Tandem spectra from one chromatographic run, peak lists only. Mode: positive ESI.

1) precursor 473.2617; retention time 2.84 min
- major (> 50 %): 473.263
- moderate (10–50 %): 413.268; 59.064

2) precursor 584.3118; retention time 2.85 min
- major (> 50 %): 584.315; 539.253
- moderate (10–50 %): 159.081
- minor (≤ 10 %): 231.078; 483.199; 253.121; 175.015; 107.048; 131.086; 219.175; 483.183; 141.067; 144.057; 546.188; 507.319; 526.290; 117.067; 133.066

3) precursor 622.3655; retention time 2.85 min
- major (> 50 %): 481.351; 184.073
- moderate (10–50 %): 447.223; 562.337; 506.304
- minor (≤ 10 %): 562.296; 506.277; 562.380; 266.170; 435.159; 124.998; 434.151; 429.383; 429.401; 104.105; 219.213; 310.319; 562.240; 560.240; 440.123; 429.355; 86.099; 341.304; 113.062

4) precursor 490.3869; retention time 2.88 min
- major (> 50 %): 490.389
- moderate (10–50 %): 100.114; 447.286; 429.283; 473.324; 455.338
- minor (≤ 10 %): 391.279; 245.140; 224.039; 367.327; 473.282; 83.088; 433.164; 213.127; 363.315; 253.116; 139.078; 135.081; 55.059; 83.096

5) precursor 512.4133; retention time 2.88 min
- major (> 50 %): 512.413
- moderate (10–50 %): 327.200; 495.393
- minor (≤ 10 %): 133.087; 89.061; 184.071; 142.939; 495.273; 495.304; 215.128; 177.115; 337.279; 133.081; 451.340; 104.116

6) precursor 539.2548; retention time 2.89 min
- major (> 50 %): 539.257
- moderate (10–50 %): 159.082; 184.075; 175.015
- minor (≤ 10 %): 483.179; 483.204; 131.089; 231.082; 253.127; 185.076; 145.066; 107.049; 477.256; 141.072; 479.188; 455.136; 356.320; 104.108; 483.159; 521.367; 253.113; 107.056; 77.039; 147.083; 144.055; 131.048; 183.070; 403.232

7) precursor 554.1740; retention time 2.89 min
- major (> 50 %): 371.102; 355.071
- moderate (10–50 %): 223.066; 554.176; 281.053; 267.001; 537.145
- minor (≤ 10 %): 297.083; 207.034; 519.139; 429.100; 341.015; 420.188; 445.129; 73.048; 503.108; 420.174; 268.973; 285.004; 419.184; 415.033; 369.917

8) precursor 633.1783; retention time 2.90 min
- major (> 50 %): 633.177; 616.176
- moderate (10–50 %): 571.181; 498.149; 615.174; 555.155
- minor (≤ 10 %): 556.161; 560.156; 557.177; 499.139; 618.143; 573.171; 497.158; 571.140; 497.133; 492.366; 574.149; 525.197; 483.142; 574.174; 605.198; 557.137; 543.124; 542.148

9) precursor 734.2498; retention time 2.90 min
- major (> 50 %): 616.176
- moderate (10–50 %): 638.157; 674.226
- minor (≤ 10 %): 734.252; 521.141; 594.158; 594.179; 557.162; 617.172; 615.189

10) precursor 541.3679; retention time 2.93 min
- major (> 50 %): 411.303; 541.361; 523.358
- moderate (10–50 %): 334.274
- minor (≤ 10 %): 438.312; 263.239; 184.099; 292.267; 481.221; 437.180; 261.125; 149.075; 245.219; 263.225; 412.307; 524.393; 109.102; 435.235; 114.036; 142.084; 123.115; 481.127; 435.249; 186.077

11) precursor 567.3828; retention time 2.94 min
- major (> 50 %): 437.318; 549.373; 457.151
- moderate (10–50 %): 426.328
- minor (≤ 10 %): 149.077; 379.283; 250.981; 360.293; 261.121; 343.269; 446.252; 514.182; 132.049; 507.295; 447.294; 443.214; 131.062; 325.253; 159.063; 531.129; 211.094; 380.291

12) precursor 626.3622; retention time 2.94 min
- major (> 50 %): 626.361; 433.394
- moderate (10–50 %): 432.396; 165.092; 530.125; 166.093; 431.389; 609.436; 88.114
- minor (≤ 10 %): 528.390; 486.093; 450.376; 530.140; 142.027; 566.117; 566.285; 486.149; 582.246; 567.146; 467.340; 167.097; 520.190; 504.171; 141.021; 471.107; 313.286; 236.165; 614.184

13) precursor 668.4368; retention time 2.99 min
- major (> 50 %): 668.444
- moderate (10–50 %): 532.271; 651.322; 59.064
- minor (≤ 10 %): 622.198; 632.171; 546.368; 138.073; 137.073; 184.078

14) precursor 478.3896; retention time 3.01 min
- major (> 50 %): 88.114; 478.390
- minor (≤ 10 %): 88.076; 460.389; 358.267; 419.321; 443.365; 461.302

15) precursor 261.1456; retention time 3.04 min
- major (> 50 %): 98.976; 160.042
- moderate (10–50 %): 99.982; 159.033; 140.005; 141.036; 99.974; 201.087; 201.101; 102.091; 261.146; 219.124; 201.114
- minor (≤ 10 %): 141.002; 160.000

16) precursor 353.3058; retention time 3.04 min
- major (> 50 %): 353.309
- minor (≤ 10 %): 336.311; 127.086; 293.303; 182.098; 293.116; 84.084; 168.069; 336.250; 336.281; 81.074; 311.173; 252.136; 236.210; 208.167

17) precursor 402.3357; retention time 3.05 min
- major (> 50 %): 269.249; 174.149; 367.331
- moderate (10–50 %): 88.114; 384.340; 385.289; 95.084; 361.230; 202.106; 324.285; 269.229; 385.342; 211.208; 367.276; 298.152; 283.260; 282.142
- minor (≤ 10 %): 57.072; 60.082; 385.316

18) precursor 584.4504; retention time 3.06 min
- major (> 50 %): 88.114; 437.316; 524.236; 220.178
- moderate (10–50 %): 219.178; 225.010; 497.280; 567.383; 194.077

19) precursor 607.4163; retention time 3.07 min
- major (> 50 %): 323.227; 431.388
- moderate (10–50 %): 165.091
- minor (≤ 10 %): 329.243; 430.396; 547.114; 430.377; 431.424; 341.242; 430.357; 141.017; 547.261; 111.116

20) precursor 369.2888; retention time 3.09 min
- major (> 50 %): 369.287
- moderate (10–50 %): 310.282
- minor (≤ 10 %): 309.277; 104.074

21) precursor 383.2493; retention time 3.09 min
- major (> 50 %): 323.226
- moderate (10–50 %): 383.253
- minor (≤ 10 %): 341.236; 324.230; 325.285

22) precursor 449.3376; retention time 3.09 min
- major (> 50 %): 449.338; 367.281
- moderate (10–50 %): 59.063; 389.256; 243.018
- minor (≤ 10 %): 315.226; 117.008; 417.160; 387.150; 104.989; 417.175; 179.049; 147.016; 207.036; 405.259; 393.071; 393.139; 149.034; 331.089; 329.222; 101.062; 159.022; 135.082; 432.209; 432.332; 431.344; 107.082; 389.284

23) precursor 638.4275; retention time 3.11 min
- major (> 50 %): 638.428
- moderate (10–50 %): 59.063
- minor (≤ 10 %): 621.317; 582.256; 603.520; 593.350; 526.191; 582.230; 497.382; 621.343; 367.283; 621.297; 521.142; 603.456; 581.228; 557.180; 184.072; 367.267; 341.303; 339.290

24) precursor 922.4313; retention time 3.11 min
- major (> 50 %): 922.429; 638.157
- moderate (10–50 %): 594.169
- minor (≤ 10 %): 656.171; 521.140; 498.144

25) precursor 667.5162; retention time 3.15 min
- major (> 50 %): 667.518
- moderate (10–50 %): 323.224; 607.495; 309.210
- minor (≤ 10 %): 383.246; 341.234; 625.502; 665.396; 367.291; 614.210

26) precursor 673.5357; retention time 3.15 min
- major (> 50 %): 329.243
- moderate (10–50 %): 673.533; 367.282
- minor (≤ 10 %): 389.265; 613.498

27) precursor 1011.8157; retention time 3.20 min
- major (> 50 %): 1011.809; 667.517
- moderate (10–50 %): 727.538
- minor (≤ 10 %): 309.210; 951.789; 653.503; 635.491; 383.246; 401.256

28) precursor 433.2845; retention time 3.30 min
- major (> 50 %): 433.284
- moderate (10–50 %): 375.208; 216.138
- minor (≤ 10 %): 377.226; 188.104; 231.149; 418.254; 333.158; 416.262; 361.193; 203.113; 405.249; 401.240; 187.092; 416.205; 391.240; 373.232; 349.180; 416.221; 258.182; 202.113; 416.240; 389.223; 362.215; 377.252; 388.244; 414.948; 372.194; 119.083; 347.195; 217.145; 347.171; 186.093; 214.126; 256.173; 418.297

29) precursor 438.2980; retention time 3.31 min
- major (> 50 %): 421.273; 169.025
- moderate (10–50 %): 438.299; 113.000
- minor (≤ 10 %): 420.370; 421.343; 356.263; 239.152; 403.356; 89.059; 393.291; 123.115; 403.319; 377.126; 150.031

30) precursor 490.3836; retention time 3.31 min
- major (> 50 %): 490.386; 455.338
- moderate (10–50 %): 313.274; 100.113; 432.360; 431.251
- minor (≤ 10 %): 455.373; 431.234; 473.348; 83.086; 88.118; 472.325; 111.041; 217.103; 217.142; 143.064; 473.371; 149.024

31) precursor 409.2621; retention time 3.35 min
- major (> 50 %): 349.242
- moderate (10–50 %): 392.292; 149.024; 150.027
- minor (≤ 10 %): 136.041; 409.259; 167.037; 95.090; 121.102; 81.071; 136.118; 273.268; 119.018; 149.130; 150.134; 137.050; 191.179; 82.076; 110.106; 168.034; 105.068; 69.073; 306.229; 135.083; 109.100; 96.087; 135.121; 192.186; 341.234; 76.019

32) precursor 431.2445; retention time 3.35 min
- major (> 50 %): 431.244
- moderate (10–50 %): 373.181
- minor (≤ 10 %): 378.927; 88.114

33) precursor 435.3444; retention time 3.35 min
- major (> 50 %): 435.348
- moderate (10–50 %): 135.082; 418.172; 377.208; 375.202; 229.012; 59.063; 418.180; 417.338; 153.097
- minor (≤ 10 %): 352.206; 81.070; 184.081; 109.099

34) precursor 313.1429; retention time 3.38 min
- major (> 50 %): 149.024; 91.056
- moderate (10–50 %): 205.084
- minor (≤ 10 %): 239.076; 268.134; 121.026; 65.042

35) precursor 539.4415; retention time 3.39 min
- major (> 50 %): 539.437
- moderate (10–50 %): 59.064; 479.255
- minor (≤ 10 %): 184.073; 479.339; 521.369

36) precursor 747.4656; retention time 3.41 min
- major (> 50 %): 618.317; 747.472
- moderate (10–50 %): 674.376; 506.189; 562.253; 276.097; 616.182; 438.204; 730.435; 544.241
- minor (≤ 10 %): 614.184; 294.111; 730.460; 456.215; 219.175; 382.145; 600.300; 177.088; 600.326; 163.108; 400.157; 488.171; 178.101; 562.216; 643.263; 557.153; 400.139; 614.150; 544.263

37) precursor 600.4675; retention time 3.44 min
- major (> 50 %): 415.255
- moderate (10–50 %): 133.086; 582.439; 583.446; 177.092; 541.330; 177.110; 583.392; 541.308; 89.059
- minor (≤ 10 %): 371.220; 104.106; 582.409; 425.330; 221.144; 539.589; 481.203; 265.170; 119.084

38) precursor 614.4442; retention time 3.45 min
- major (> 50 %): 614.441; 555.166
- moderate (10–50 %): 439.331; 569.388; 554.254
- minor (≤ 10 %): 496.149; 489.059; 429.222; 551.386; 597.448; 119.084; 459.016; 612.191; 435.306

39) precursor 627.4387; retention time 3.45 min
- major (> 50 %): 627.442
- moderate (10–50 %): 569.382; 616.176
- minor (≤ 10 %): 439.331; 413.267; 59.064; 616.157; 616.201; 594.174; 610.410; 583.227; 564.406; 391.277; 237.109; 247.041; 551.389; 259.138; 493.374; 335.262; 335.136

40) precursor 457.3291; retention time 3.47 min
- major (> 50 %): 457.327; 397.296
- moderate (10–50 %): 323.232; 323.222
- minor (≤ 10 %): 397.245; 345.949; 337.230; 88.111

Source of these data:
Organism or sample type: Mus musculus
Sample: material: liver tissue (pooled); method: positive mode; treatment: 5% ethanol diet, 10 days; genotype: Bmal1 knockdown (shBmal1 adenovirus)
Title: Metabolomics Workbench ST000674 - GNPS - Bmal1-ethanol based diet and liver injury
